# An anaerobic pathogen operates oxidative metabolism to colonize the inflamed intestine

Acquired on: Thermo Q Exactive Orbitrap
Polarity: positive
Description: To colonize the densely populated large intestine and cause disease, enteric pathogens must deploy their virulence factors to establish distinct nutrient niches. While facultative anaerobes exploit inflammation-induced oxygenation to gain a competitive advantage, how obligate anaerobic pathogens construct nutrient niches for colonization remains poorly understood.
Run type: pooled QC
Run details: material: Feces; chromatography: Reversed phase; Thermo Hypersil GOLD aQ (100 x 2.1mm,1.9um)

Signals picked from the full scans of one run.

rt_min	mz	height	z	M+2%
0.89	258.990	4.7e5	-	-
0.89	141.051	4.6e5	-	-
0.89	138.609	4.6e5	-	-
0.89	84.035	4.0e5	-	-
0.89	207.111	3.8e5	-	-
0.89	79.498	3.7e5	-	-
0.89	222.152	3.6e5	-	-
0.89	154.967	3.4e5	-	-
0.90	146.030	2.9e6	-	-
0.90	216.951	2.8e6	-	-
0.90	84.038	2.7e6	-	-
0.90	102.970	2.3e6	-	-
0.90	100.510	2.0e6	-	-
0.90	280.993	1.9e6	-	-
0.90	218.984	1.9e6	-	-
0.90	98.512	1.8e6	-	-
0.90	151.950	1.7e6	-	-
0.90	113.964	1.7e6	-	-
0.90	111.519	1.7e6	-	-
0.90	92.541	1.6e6	-	-
0.90	162.967	1.5e6	-	-
0.90	186.981	1.5e6	-	-
0.90	111.020	1.4e6	-	-
0.90	195.621	1.4e6	2	-
0.90	72.028	1.3e6	-	-
0.90	202.629	1.2e6	-	-
0.90	153.949	1.1e6	-	-
0.90	71.530	1.1e6	-	-
0.90	97.992	1.1e6	-	-
0.90	117.959	1.1e6	-	-
0.90	353.947	9.9e5	-	-
0.90	118.035	9.5e5	-	-
0.90	92.523	8.6e5	-	-
0.90	130.522	8.0e5	-	-
0.90	424.956	7.9e5	-	-
0.90	255.939	7.7e5	-	-
0.90	89.108	7.2e5	-	-
0.90	276.948	7.2e5	-	-
0.90	129.979	7.0e5	-	-
0.90	198.603	7.0e5	-	-
0.90	265.930	6.9e5	-	-
0.90	202.971	6.9e5	-	-
0.90	140.526	6.8e5	-	-
0.90	127.003	6.6e5	-	-
0.90	181.988	6.5e5	-	-
0.90	91.025	6.3e5	-	-
0.90	117.970	6.1e5	-	-
0.90	136.008	6.0e5	-	-
0.90	220.981	5.9e5	-	-
0.90	140.996	5.7e5	-	-
0.90	87.994	5.4e5	-	-
0.90	138.103	5.4e5	-	-
0.90	139.988	5.1e5	-	-
0.90	260.010	5.1e5	-	-
0.90	88.953	4.9e5	-	-
0.90	88.991	4.8e5	-	-
0.90	193.114	4.7e5	-	-
0.90	284.925	4.6e5	-	-
0.90	171.992	4.2e5	-	-
0.90	247.140	3.8e5	-	-
0.90	218.948	3.5e5	-	-
0.90	148.027	3.5e5	-	-
0.91	115.964	2.9e6	-	-
0.91	91.006	2.8e6	-	-
0.91	299.964	2.7e6	-	-
0.91	86.993	2.7e6	-	-
0.91	200.973	2.4e6	-	-
0.91	141.959	2.1e6	-	-
0.91	142.590	2.0e6	-	-
0.91	129.594	1.9e6	-	-
0.91	261.156	1.8e6	-	-
0.91	100.967	1.7e6	-	-
0.91	139.527	1.6e6	-	-
0.91	190.979	1.6e6	-	-
0.91	258.937	1.6e6	-	-
0.91	92.043	1.6e6	-	-
0.91	143.959	1.5e6	-	-
0.91	182.962	1.5e6	-	-
0.91	140.962	1.4e6	-	-
0.91	124.041	1.4e6	-	-
0.91	103.050	1.3e6	-	-
0.91	98.014	1.2e6	-	-
0.91	88.024	1.2e6	-	-
0.91	124.087	1.2e6	-	-
0.91	89.545	1.1e6	-	-
0.91	214.918	1.1e6	-	-
0.91	263.933	1.1e6	-	-
0.91	268.948	1.1e6	-	-
0.91	80.035	1.0e6	-	-
0.91	283.026	1.0e6	-	-
0.91	423.955	1.0e6	-	-
0.91	282.006	9.9e5	-	-
0.91	73.028	9.7e5	-	-
0.91	116.972	9.1e5	-	-
0.91	166.114	8.9e5	-	-
0.91	102.571	8.8e5	-	-
0.91	178.108	8.6e5	-	-
0.91	117.576	8.1e5	-	-
0.91	215.127	7.8e5	-	-
0.91	304.960	7.5e5	-	-
0.91	201.974	7.2e5	-	-
0.91	398.906	7.1e5	-	-
0.91	301.151	7.1e5	-	-
0.91	425.953	6.8e5	-	-
0.91	98.962	6.5e5	-	-
0.91	185.024	6.3e5	-	-
0.91	309.974	6.1e5	-	-
0.91	274.915	6.0e5	-	-
0.91	71.531	6.0e5	-	-
0.91	369.924	5.6e5	-	-
0.91	337.969	5.4e5	-	-
0.91	97.969	5.4e5	-	-
0.91	256.957	5.1e5	-	-
0.91	86.097	4.7e5	-	-
0.91	267.929	4.7e5	-	-
0.91	306.957	4.5e5	-	-
0.91	295.969	4.5e5	-	-
0.91	439.932	4.4e5	-	-
0.91	209.624	4.3e5	-	-
0.91	232.928	4.2e5	-	-
0.91	154.098	4.2e5	-	-
0.91	213.803	4.1e5	-	-
0.91	330.931	3.9e5	-	-
0.91	79.520	3.8e5	-	-
0.91	216.632	3.6e5	-	-
0.91	269.949	3.5e5	-	-
0.91	81.015	3.5e5	-	-
0.91	73.536	3.4e5	-	-
0.91	73.692	3.4e5	-	-
0.93	248.160	2.1e6	-	-
0.93	89.507	1.6e6	-	-
0.93	275.171	1.4e6	-	-
0.93	163.108	1.4e6	-	-
0.93	75.032	1.2e6	-	-
0.93	70.514	1.1e6	-	-
0.93	192.976	1.0e6	-	-
0.93	129.102	9.6e5	-	-
0.93	257.939	9.6e5	-	-
0.93	276.155	9.2e5	-	-
0.93	124.584	9.1e5	-	-
0.93	112.967	8.7e5	-	-
0.93	129.576	8.5e5	-	-
0.93	91.014	8.5e5	-	-
0.93	92.044	8.3e5	-	-
0.93	94.544	8.2e5	-	-
0.93	119.014	8.1e5	-	-
0.93	251.160	7.6e5	-	-
0.93	89.009	7.5e5	-	-
0.93	218.186	7.5e5	-	-
0.93	109.579	7.5e5	-	-
0.93	153.095	6.4e5	-	-
0.93	258.145	6.3e5	-	-
0.93	262.151	6.2e5	-	-
0.93	204.171	5.8e5	-	-
0.93	200.938	5.6e5	-	-
0.93	312.920	5.5e5	-	-
0.93	289.162	5.2e5	-	-
0.93	159.969	5.1e5	-	-
0.93	117.997	5.1e5	-	-
0.93	166.600	5.0e5	-	-
0.93	131.082	4.5e5	-	-
0.93	165.051	3.8e5	-	-
0.93	308.955	3.7e5	-	-
0.93	267.157	3.6e5	-	-
0.93	303.214	3.5e5	-	-
0.95	112.087	2.5e6	-	-
0.95	133.097	2.5e6	-	-
0.95	232.141	1.5e6	-	-
0.95	116.071	1.4e6	-	-
0.95	238.155	1.1e6	-	-
0.95	234.181	8.6e5	-	-
0.95	182.093	8.0e5	-	-
0.95	189.171	7.9e5	-	-
0.95	95.061	6.9e5	-	-
0.95	471.218	5.6e5	-	-
0.95	283.140	5.2e5	-	-
0.95	148.110	4.7e5	-	-
0.95	163.144	3.9e5	-	-
0.96	131.129	1.7e6	-	-
0.96	161.129	1.2e6	-	-
0.96	174.160	7.2e5	-	-
0.98	327.052	1.9e6	-	-
0.98	288.919	1.8e6	-	-
0.98	259.064	1.7e6	-	-
0.98	82.027	8.6e5	-	-
0.98	326.133	5.1e5	-	-
0.98	290.207	4.6e5	-	-
0.98	139.098	3.5e5	-	-
1.00	498.902	2.8e6	-	-
1.00	207.051	2.2e6	-	-
1.00	235.057	2.1e6	-	-
1.00	582.863	2.1e6	-	-
1.00	530.850	2.0e6	-	-
1.00	566.889	1.6e6	-	-
1.00	244.924	1.6e6	-	-
1.00	185.069	8.6e5	-	-
1.00	342.861	8.4e5	-	-
1.00	355.058	8.0e5	-	-
1.00	287.070	7.6e5	-	-
1.00	176.116	5.7e5	-	-
